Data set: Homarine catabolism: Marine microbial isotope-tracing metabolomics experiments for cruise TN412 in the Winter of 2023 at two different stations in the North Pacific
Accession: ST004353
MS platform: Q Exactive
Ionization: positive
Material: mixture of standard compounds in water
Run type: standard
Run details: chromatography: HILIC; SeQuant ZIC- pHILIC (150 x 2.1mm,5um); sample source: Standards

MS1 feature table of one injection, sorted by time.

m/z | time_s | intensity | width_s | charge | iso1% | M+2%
217.089 | 137 | 3.9e4 | 10 | - | - | -
218.102 | 137 | 3.7e4 | 10 | - | - | -
202.180 | 137 | 3.7e4 | 16 | - | - | -
306.181 | 137 | 3.5e4 | 5 | - | - | -
97.065 | 137 | 3.2e4 | 24 | - | - | -
101.080 | 137 | 2.9e4 | 7 | - | - | -
285.200 | 138 | 1.5e5 | 43 | - | - | -
258.134 | 138 | 1.1e5 | 6 | - | - | -
250.128 | 138 | 9.5e4 | 4 | - | - | -
174.113 | 138 | 9.1e4 | 5 | - | - | -
98.061 | 138 | 7.7e4 | 5 | - | - | -
156.102 | 138 | 7.3e4 | 6 | - | - | -
147.065 | 138 | 7.0e4 | 4 | - | - | -
248.164 | 138 | 5.8e4 | 6 | - | - | -
60.065 | 138 | 4.5e4 | 31 | - | - | -
280.139 | 138 | 4.3e4 | 6 | - | - | -
206.140 | 138 | 4.0e4 | 8 | - | - | -
216.123 | 138 | 3.6e4 | 5 | - | - | -
160.097 | 138 | 3.2e4 | 27 | - | - | -
155.107 | 138 | 2.6e4 | 5 | - | - | -
318.166 | 139 | 1.0e5 | 9 | - | - | -
260.150 | 139 | 9.5e4 | 6 | - | - | -
106.087 | 139 | 7.7e4 | 40 | - | - | -
233.113 | 139 | 7.2e4 | 6 | - | - | -
165.114 | 139 | 6.0e4 | 11 | - | - | -
203.174 | 139 | 5.6e4 | 4 | - | - | -
171.154 | 139 | 5.6e4 | 5 | - | - | -
466.228 | 139 | 5.2e4 | 6 | - | - | -
99.045 | 139 | 3.2e4 | 9 | - | - | -
452.249 | 140 | 9.4e4 | 6 | - | - | -
228.123 | 140 | 7.7e4 | 10 | - | - | -
127.073 | 140 | 5.8e4 | 74 | - | - | -
315.301 | 140 | 4.6e4 | 34 | - | - | -
424.217 | 140 | 4.5e4 | 5 | - | - | -
141.114 | 140 | 2.9e4 | 16 | - | - | -
125.071 | 141 | 1.6e5 | 15 | - | - | -
99.056 | 141 | 9.8e4 | 127 | - | - | -
217.071 | 141 | 6.1e4 | 7 | - | - | -
133.086 | 141 | 5.5e4 | 12 | - | - | -
548.078 | 141 | 5.1e4 | 6 | - | - | -
213.094 | 141 | 4.6e4 | 45 | - | - | -
329.280 | 141 | 4.3e4 | 45 | - | - | -
101.071 | 141 | 4.2e4 | 19 | - | - | -
73.077 | 141 | 3.5e4 | 52 | - | - | -
158.154 | 141 | 3.3e4 | 7 | - | - | -
82.053 | 141 | 3.0e4 | 14 | - | - | -
96.045 | 141 | 2.3e4 | 10 | - | - | -
128.071 | 142 | 1.3e5 | 7 | - | - | -
225.207 | 142 | 1.3e5 | 58 | - | - | -
194.118 | 142 | 1.0e5 | 27 | - | - | -
593.135 | 142 | 6.7e4 | 17 | - | - | -
114.128 | 142 | 4.8e4 | 26 | - | - | -
97.992 | 142 | 4.4e4 | 35 | - | - | -
252.072 | 142 | 4.4e4 | 9 | - | - | -
152.047 | 142 | 4.1e4 | 55 | - | - | -
94.547 | 142 | 3.2e4 | 7 | - | - | -
207.018 | 142 | 2.5e4 | 6 | - | - | -
142.086 | 143 | 8.0e4 | 13 | - | - | -
509.185 | 143 | 6.5e4 | 18 | - | - | -
139.988 | 143 | 4.3e4 | 36 | - | - | -
199.060 | 143 | 4.0e4 | 7 | - | - | -
306.101 | 143 | 3.3e4 | 7 | - | - | -
186.944 | 144 | 5.3e4 | 19 | - | - | -
216.095 | 144 | 3.5e4 | 51 | - | - | -
186.124 | 144 | 2.7e4 | 7 | - | - | -
274.057 | 144 | 4.6e4 | 27 | - | - | -
143.049 | 144 | 3.7e4 | 21 | - | - | -
157.097 | 144 | 3.5e4 | 18 | - | - | -
117.066 | 144 | 2.9e4 | 55 | - | - | -
61.040 | 145 | 1.2e5 | 58 | - | - | -
142.052 | 145 | 3.3e4 | 14 | - | - | -
241.059 | 145 | 2.7e4 | 17 | - | - | -
215.077 | 145 | 2.6e4 | 6 | - | - | -
180.102 | 145 | 2.6e4 | 7 | - | - | -
168.069 | 145 | 2.5e4 | 18 | - | - | -
112.062 | 145 | 2.3e4 | 4 | - | - | -
100.025 | 146 | 6.0e4 | 24 | - | - | -
172.097 | 146 | 2.9e4 | 11 | - | - | -
199.180 | 146 | 2.9e4 | 7 | - | - | -
226.211 | 146 | 2.7e4 | 6 | - | - | -
144.928 | 147 | 5.3e4 | 16 | - | - | -
120.972 | 147 | 4.8e4 | 23 | - | - | -
95.044 | 147 | 4.6e4 | 60 | - | - | -
227.032 | 147 | 3.3e4 | 15 | - | - | -
256.059 | 147 | 3.3e4 | 16 | - | - | -
241.004 | 147 | 3.1e4 | 20 | - | - | -
75.056 | 148 | 9.6e4 | 169 | - | - | -
112.087 | 148 | 8.4e4 | 39 | - | - | -
275.091 | 148 | 6.0e4 | 20 | - | - | -
105.074 | 148 | 5.0e4 | 26 | - | - | -
94.546 | 148 | 4.7e4 | 56 | - | - | -
108.081 | 148 | 3.1e4 | 23 | - | - | -
234.185 | 148 | 2.9e4 | 15 | - | - | -
117.102 | 148 | 2.6e4 | 14 | - | - | -
225.037 | 148 | 2.5e4 | 11 | - | - | -
299.062 | 148 | 2.4e4 | 6 | - | - | -
165.068 | 149 | 5.1e4 | 14 | - | - | -
399.109 | 149 | 4.1e4 | 33 | - | - | -
226.053 | 149 | 2.4e4 | 9 | - | - | -
81.045 | 150 | 1.2e5 | 152 | - | - | -
85.077 | 150 | 4.1e4 | 23 | - | - | -
156.991 | 150 | 3.5e4 | 10 | - | - | -
89.072 | 150 | 3.3e4 | 29 | - | - | -
339.088 | 150 | 2.9e4 | 21 | - | - | -
87.056 | 150 | 2.5e4 | 25 | - | - | -
110.072 | 150 | 2.2e4 | 9 | - | - | -
257.153 | 151 | 1.5e5 | 55 | - | - | -
145.086 | 151 | 2.7e4 | 14 | - | - | -
109.076 | 151 | 2.6e4 | 6 | - | - | -
167.107 | 151 | 2.5e4 | 10 | - | - | -
384.403 | 152 | 4.8e4 | 18 | - | - | -
112.051 | 152 | 2.7e4 | 8 | - | - | -
129.055 | 152 | 2.4e4 | 7 | - | - | -
312.041 | 153 | 3.5e4 | 32 | - | - | -
133.138 | 153 | 2.3e4 | 13 | - | - | -
79.022 | 154 | 5.5e4 | 10 | - | - | -
239.149 | 154 | 2.8e4 | 17 | - | - | -
122.007 | 155 | 6.9e4 | 36 | - | - | -
154.098 | 155 | 5.8e4 | 23 | - | - | -
271.985 | 156 | 4.9e4 | 14 | - | - | -
246.134 | 156 | 2.6e4 | 7 | - | - | -
269.987 | 157 | 5.1e4 | 20 | - | - | -
139.018 | 157 | 4.9e4 | 36 | - | - | -
279.159 | 158 | 4.3e4 | 7 | - | - | -
223.046 | 159 | 9.6e4 | 21 | - | - | -
166.046 | 159 | 4.5e4 | 34 | - | - | -
118.123 | 159 | 2.8e4 | 9 | - | - | -
217.159 | 159 | 2.3e4 | 7 | - | - | -
112.062 | 160 | 4.1e4 | 13 | - | - | -
89.060 | 160 | 2.7e4 | 25 | - | - | -
304.248 | 160 | 2.3e4 | 22 | - | - | -
177.040 | 162 | 3.9e4 | 16 | - | - | -
195.088 | 162 | 3.5e4 | 34 | - | - | -
460.269 | 162 | 3.3e4 | 21 | - | - | -
96.081 | 163 | 9.4e4 | 40 | - | - | -
268.104 | 163 | 8.3e4 | 24 | - | - | -
199.181 | 163 | 3.1e4 | 46 | - | - | -
207.018 | 163 | 2.2e4 | 10 | - | - | -
149.027 | 164 | 2.4e4 | 13 | - | - | -
280.176 | 164 | 2.3e4 | 16 | - | - | -
205.035 | 165 | 3.3e4 | 17 | - | - | -
266.083 | 165 | 2.9e4 | 8 | - | - | -
112.421 | 166 | 4.0e4 | 28 | - | - | -
159.030 | 166 | 3.0e4 | 60 | - | - | -
92.058 | 166 | 2.5e4 | 11 | - | - | -
155.107 | 166 | 2.3e4 | 19 | - | - | -
287.061 | 167 | 1.4e5 | 33 | - | - | -
235.081 | 168 | 5.7e4 | 42 | - | - | -
164.136 | 168 | 2.5e4 | 10 | - | - | -
70.066 | 169 | 1.4e5 | 85 | - | - | -
242.223 | 169 | 4.2e4 | 52 | - | - | -
109.076 | 169 | 2.6e4 | 12 | - | - | -
84.081 | 169 | 2.5e4 | 9 | - | - | -
239.149 | 169 | 2.4e4 | 7 | - | - | -
312.229 | 170 | 3.6e4 | 8 | - | - | -
521.358 | 170 | 2.7e4 | 7 | - | - | -
313.143 | 170 | 2.5e4 | 15 | - | - | -
498.149 | 170 | 2.3e4 | 14 | - | - | -
81.034 | 171 | 3.4e4 | 11 | - | - | -
115.095 | 171 | 3.3e4 | 31 | - | - | -
112.076 | 171 | 2.7e4 | 31 | - | - | -
239.149 | 171 | 2.7e4 | 8 | - | - | -
135.102 | 171 | 2.6e4 | 6 | - | - | -
223.097 | 172 | 4.3e4 | 16 | - | - | -
477.171 | 172 | 3.8e4 | 20 | - | - | -
305.059 | 172 | 3.1e4 | 22 | - | - | -
261.144 | 172 | 2.2e4 | 8 | - | - | -
303.035 | 172 | 3.6e4 | 31 | - | - | -
89.071 | 172 | 3.1e4 | 6 | - | - | -
230.140 | 172 | 2.4e4 | 29 | - | - | -
96.045 | 172 | 2.2e4 | 6 | - | - | -
243.098 | 173 | 1.1e5 | 31 | - | - | -
95.019 | 173 | 3.2e4 | 72 | - | - | -
357.967 | 173 | 2.6e4 | 5 | - | - | -
492.324 | 174 | 4.2e4 | 55 | - | - | -
384.358 | 175 | 4.0e4 | 34 | - | - | -
288.065 | 175 | 2.6e4 | 11 | - | - | -
476.168 | 176 | 1.3e5 | 31 | - | - | -
398.994 | 176 | 3.8e4 | 20 | - | - | -
208.170 | 176 | 3.2e4 | 20 | - | - | -
110.072 | 176 | 2.2e4 | 17 | - | - | -
99.044 | 177 | 3.8e4 | 23 | - | - | -
288.155 | 177 | 3.7e4 | 25 | - | - | -
193.134 | 178 | 5.5e4 | 10 | - | - | -
429.279 | 178 | 4.0e4 | 24 | - | - | -
186.944 | 178 | 2.8e4 | 8 | - | - | -
220.118 | 179 | 6.3e4 | 23 | - | - | -
316.139 | 179 | 3.1e4 | 23 | - | - | -
256.166 | 180 | 3.8e4 | 22 | - | - | -
537.042 | 180 | 2.7e4 | 31 | - | - | -
128.054 | 181 | 4.8e4 | 35 | - | - | -
87.056 | 181 | 3.4e4 | 22 | - | - | -
164.136 | 181 | 3.3e4 | 13 | - | - | -
285.181 | 181 | 2.4e4 | 7 | - | - | -
125.090 | 181 | 2.3e4 | 6 | - | - | -
177.055 | 182 | 3.3e4 | 54 | - | - | -
158.154 | 182 | 3.1e4 | 18 | - | - | -
166.975 | 183 | 3.3e4 | 13 | - | - | -
112.051 | 183 | 2.7e4 | 15 | - | - | -
100.040 | 183 | 2.6e4 | 13 | - | - | -
167.093 | 184 | 4.6e4 | 26 | - | - | -
327.054 | 184 | 4.0e4 | 31 | - | - | -
112.076 | 184 | 2.5e4 | 6 | - | - | -
252.048 | 184 | 2.4e4 | 16 | - | - | -
66.035 | 185 | 3.1e4 | 40 | - | - | -
306.094 | 185 | 3.1e4 | 26 | - | - | -
69.045 | 185 | 2.7e4 | 22 | - | - | -
139.988 | 185 | 2.6e4 | 7 | - | - | -
141.113 | 185 | 2.4e4 | 24 | - | - | -
236.073 | 185 | 5.3e4 | 44 | - | - | -
135.102 | 185 | 3.5e4 | 23 | - | - | -
73.077 | 185 | 2.9e4 | 23 | - | - | -
257.267 | 187 | 3.0e4 | 13 | - | - | -
261.144 | 187 | 2.9e4 | 14 | - | - | -
95.024 | 187 | 1.0e5 | 9 | - | - | -
343.295 | 187 | 3.8e4 | 46 | - | - | -
230.140 | 187 | 2.8e4 | 12 | - | - | -
204.087 | 187 | 2.8e4 | 15 | - | - | -
150.027 | 187 | 2.7e4 | 8 | - | - | -
193.095 | 188 | 5.8e4 | 83 | - | - | -
97.076 | 188 | 2.4e4 | 22 | - | - | -
112.421 | 189 | 5.0e4 | 7 | - | - | -
236.113 | 189 | 3.0e4 | 19 | - | - | -
318.155 | 189 | 2.6e4 | 6 | - | - | -
180.138 | 190 | 8.0e4 | 31 | - | - | -
111.805 | 190 | 5.5e4 | 17 | - | - | -
221.085 | 190 | 3.3e4 | 19 | - | - | -
238.069 | 190 | 2.9e4 | 14 | - | - | -
365.207 | 190 | 2.7e4 | 6 | - | - | -
319.055 | 190 | 2.4e4 | 14 | - | - | -
90.092 | 191 | 1.0e5 | 34 | - | - | -
474.201 | 191 | 4.0e4 | 15 | - | - | -
239.149 | 191 | 2.9e4 | 18 | - | - | -
243.207 | 191 | 2.2e4 | 10 | - | - | -
112.421 | 192 | 5.2e4 | 21 | - | - | -
98.985 | 192 | 3.6e4 | 55 | - | - | -
122.097 | 192 | 2.8e4 | 24 | - | - | -
93.045 | 192 | 2.8e4 | 35 | - | - | -
131.070 | 192 | 2.7e4 | 18 | - | - | -
110.072 | 192 | 2.2e4 | 8 | - | - | -
157.170 | 193 | 2.9e4 | 9 | - | - | -
89.060 | 193 | 2.6e4 | 23 | - | - | -
84.045 | 194 | 2.7e4 | 10 | - | - | -
241.003 | 194 | 2.4e4 | 11 | - | - | -
82.053 | 196 | 3.4e4 | 12 | - | - | -
177.055 | 197 | 3.7e4 | 9 | - | - | -
216.095 | 197 | 3.0e4 | 7 | - | - | -
94.547 | 197 | 2.7e4 | 14 | - | - | -
228.232 | 198 | 4.2e4 | 30 | - | - | -
261.121 | 198 | 3.9e4 | 41 | - | - | -
106.066 | 198 | 3.6e4 | 24 | - | - | -
313.143 | 198 | 2.8e4 | 15 | - | - | -
171.138 | 198 | 2.6e4 | 15 | - | - | -
175.060 | 198 | 2.5e4 | 23 | - | - | -
152.047 | 198 | 2.5e4 | 12 | - | - | -
97.089 | 199 | 5.1e4 | 63 | - | - | -
252.072 | 199 | 4.3e4 | 27 | - | - | -
89.072 | 199 | 3.6e4 | 17 | - | - | -
101.071 | 199 | 3.0e4 | 11 | - | - | -
106.053 | 199 | 2.3e4 | 10 | - | - | -
112.175 | 199 | 4.8e4 | 5 | - | - | -
429.279 | 199 | 3.5e4 | 5 | - | - | -
227.032 | 202 | 6.5e4 | 7 | - | - | -
235.055 | 202 | 5.6e4 | 7 | - | - | -
117.102 | 202 | 3.3e4 | 48 | - | - | -
233.113 | 203 | 4.6e4 | 36 | - | - | -
112.025 | 204 | 4.1e4 | 32 | - | - | -
112.200 | 205 | 3.5e4 | 66 | - | - | -
88.048 | 206 | 8.1e4 | 76 | - | - | -
435.120 | 206 | 6.5e4 | 17 | - | - | -
501.167 | 206 | 4.9e4 | 17 | - | - | -
392.288 | 206 | 4.7e4 | 46 | - | - | -
168.123 | 206 | 3.5e4 | 5 | - | - | -
390.062 | 207 | 1.1e5 | 17 | - | - | -
529.137 | 207 | 5.8e4 | 12 | - | - | -
336.326 | 207 | 5.5e4 | 49 | - | - | -
98.985 | 207 | 3.4e4 | 7 | - | - | -
312.041 | 208 | 3.2e4 | 21 | - | - | -
227.200 | 209 | 3.3e4 | 22 | - | - | -
60.045 | 210 | 4.8e4 | 15 | - | - | -
213.093 | 210 | 4.2e4 | 27 | - | - | -
556.181 | 211 | 5.6e4 | 8 | - | - | -
313.996 | 211 | 5.2e4 | 29 | - | - | -
192.087 | 212 | 8.6e4 | 29 | - | - | -
112.421 | 212 | 6.5e4 | 5 | - | - | -
215.088 | 212 | 4.2e4 | 13 | - | - | -
448.115 | 213 | 9.2e4 | 17 | - | - | -
92.058 | 213 | 8.4e4 | 23 | - | - | -
318.028 | 213 | 5.9e4 | 37 | - | - | -
284.295 | 213 | 5.7e4 | 17 | - | - | -
236.073 | 213 | 3.6e4 | 10 | - | - | -
104.058 | 214 | 1.4e5 | 17 | - | - | -
112.087 | 214 | 8.1e4 | 18 | - | - | -
138.066 | 214 | 6.4e4 | 13 | - | - | -
106.066 | 214 | 5.9e4 | 29 | - | - | -
310.926 | 214 | 3.9e4 | 9 | - | - | -
97.992 | 214 | 3.6e4 | 10 | - | - | -
77.039 | 215 | 6.2e4 | 17 | - | - | -
111.056 | 216 | 5.4e4 | 15 | - | - | -
489.192 | 217 | 7.3e4 | 10 | - | - | -
102.047 | 217 | 6.7e4 | 16 | - | - | -
95.044 | 217 | 5.1e4 | 10 | - | - | -
144.081 | 218 | 1.5e5 | 17 | - | - | -
165.114 | 218 | 7.5e4 | 18 | - | - | -
227.032 | 218 | 5.5e4 | 11 | - | - | -
123.092 | 219 | 6.7e4 | 18 | - | - | -
492.324 | 219 | 4.7e4 | 5 | - | - | -
111.092 | 219 | 4.5e4 | 5 | - | - | -
95.025 | 220 | 1.2e5 | 63 | - | - | -
582.222 | 220 | 1.5e5 | 14 | - | - | -
168.123 | 220 | 6.0e4 | 24 | - | - | -
149.117 | 220 | 4.4e4 | 10 | - | - | -
110.097 | 221 | 8.2e4 | 205 | - | - | -
285.200 | 221 | 6.0e4 | 26 | - | - | -
288.944 | 221 | 5.1e4 | 12 | - | - | -
166.680 | 221 | 4.7e4 | 20 | - | - | -
122.007 | 223 | 5.1e4 | 12 | - | - | -
112.421 | 224 | 5.6e4 | 6 | - | - | -
165.569 | 224 | 5.3e4 | 15 | - | - | -
103.087 | 224 | 4.8e4 | 12 | - | - | -
84.045 | 224 | 4.7e4 | 9 | - | - | -
190.079 | 225 | 5.3e4 | 12 | - | - | -
212.033 | 225 | 4.1e4 | 73 | - | - | -
95.050 | 226 | 9.3e4 | 25 | - | - | -
93.041 | 226 | 6.8e4 | 44 | - | - | -
140.107 | 226 | 6.0e4 | 19 | - | - | -
213.094 | 226 | 4.5e4 | 34 | - | - | -
233.040 | 227 | 8.8e4 | 32 | - | - | -
101.060 | 227 | 6.4e4 | 18 | - | - | -
233.112 | 227 | 4.7e4 | 55 | - | - | -
256.166 | 227 | 4.7e4 | 9 | - | - | -
95.044 | 227 | 3.9e4 | 22 | - | - | -
130.086 | 227 | 3.7e4 | 9 | - | - | -
212.074 | 228 | 9.1e4 | 5 | - | - | -
123.943 | 228 | 3.9e4 | 31 | - | - | -
338.056 | 229 | 7.2e4 | 33 | - | - | -
217.107 | 230 | 4.2e4 | 32 | - | - | -
188.092 | 231 | 6.9e4 | 48 | - | - | -
60.064 | 231 | 5.5e4 | 16 | - | - | -
82.538 | 231 | 3.1e4 | 13 | - | - | -
241.004 | 232 | 4.4e4 | 8 | - | - | -
275.091 | 232 | 4.2e4 | 12 | - | - | -
503.093 | 233 | 5.7e4 | 30 | - | - | -
67.055 | 234 | 9.0e4 | 38 | - | - | -
198.185 | 234 | 5.7e4 | 10 | - | - | -
85.077 | 234 | 4.4e4 | 10 | - | - | -
362.093 | 235 | 6.4e4 | 21 | - | - | -
111.092 | 235 | 5.1e4 | 19 | - | - | -
116.071 | 235 | 4.6e4 | 13 | - | - | -
204.123 | 236 | 6.1e4 | 28 | - | - | -
101.071 | 236 | 3.1e4 | 9 | - | - | -
228.232 | 236 | 3.0e4 | 8 | - | - | -
463.197 | 237 | 1.5e5 | 31 | 1 | 26 | -
227.032 | 237 | 5.4e4 | 24 | - | - | -
234.185 | 237 | 4.0e4 | 11 | - | - | -
89.072 | 237 | 3.8e4 | 24 | - | - | -
251.074 | 237 | 3.7e4 | 10 | - | - | -
115.095 | 237 | 3.1e4 | 7 | - | - | -
91.030 | 238 | 1.1e5 | 236 | - | - | -
117.055 | 238 | 5.0e4 | 27 | - | - | -
384.359 | 238 | 3.5e4 | 6 | - | - | -
152.047 | 239 | 4.2e4 | 12 | - | - | -
139.018 | 239 | 3.9e4 | 33 | - | - | -
97.089 | 240 | 4.5e4 | 25 | - | - | -
279.159 | 240 | 4.0e4 | 33 | - | - | -
229.068 | 241 | 8.4e4 | 16 | - | - | -
165.068 | 241 | 4.0e4 | 15 | - | - | -
201.088 | 242 | 1.4e5 | 22 | - | - | -
255.117 | 242 | 4.1e4 | 10 | - | - | -
127.050 | 242 | 4.0e4 | 12 | - | - | -
399.109 | 242 | 4.0e4 | 7 | - | - | -
235.056 | 243 | 5.5e4 | 13 | - | - | -
106.053 | 243 | 2.7e4 | 8 | - | - | -
222.097 | 243 | 2.6e4 | 24 | - | - | -
112.175 | 244 | 4.5e4 | 12 | - | - | -
474.201 | 244 | 3.8e4 | 14 | - | - | -
125.090 | 244 | 3.7e4 | 7 | - | - | -
97.076 | 244 | 3.5e4 | 12 | - | - | -
159.065 | 245 | 4.7e4 | 30 | - | - | -
166.065 | 246 | 5.6e4 | 33 | - | - | -
340.268 | 246 | 5.3e4 | 81 | - | - | -
166.098 | 246 | 4.9e4 | 41 | - | - | -
177.055 | 246 | 3.9e4 | 77 | - | - | -
61.040 | 247 | 1.5e5 | 78 | - | - | -
384.403 | 247 | 4.7e4 | 71 | - | - | -
139.123 | 247 | 4.1e4 | 32 | - | - | -
229.047 | 247 | 2.4e4 | 5 | - | - | -
101.071 | 247 | 2.3e4 | 7 | - | - | -
122.097 | 247 | 3.1e4 | 9 | - | - | -
102.128 | 247 | 3.0e4 | 10 | - | - | -
101.060 | 248 | 4.4e4 | 19 | - | - | -
99.056 | 249 | 1.0e5 | 68 | - | - | -
84.064 | 249 | 6.8e4 | 33 | - | - | -
335.978 | 249 | 3.6e4 | 21 | - | - | -
139.050 | 249 | 3.5e4 | 14 | - | - | -
64.017 | 249 | 3.5e4 | 16 | - | - | -
112.062 | 249 | 3.3e4 | 8 | - | - | -
392.288 | 250 | 4.4e4 | 46 | - | - | -
286.213 | 250 | 4.1e4 | 26 | - | - | -
151.097 | 250 | 3.7e4 | 32 | - | - | -
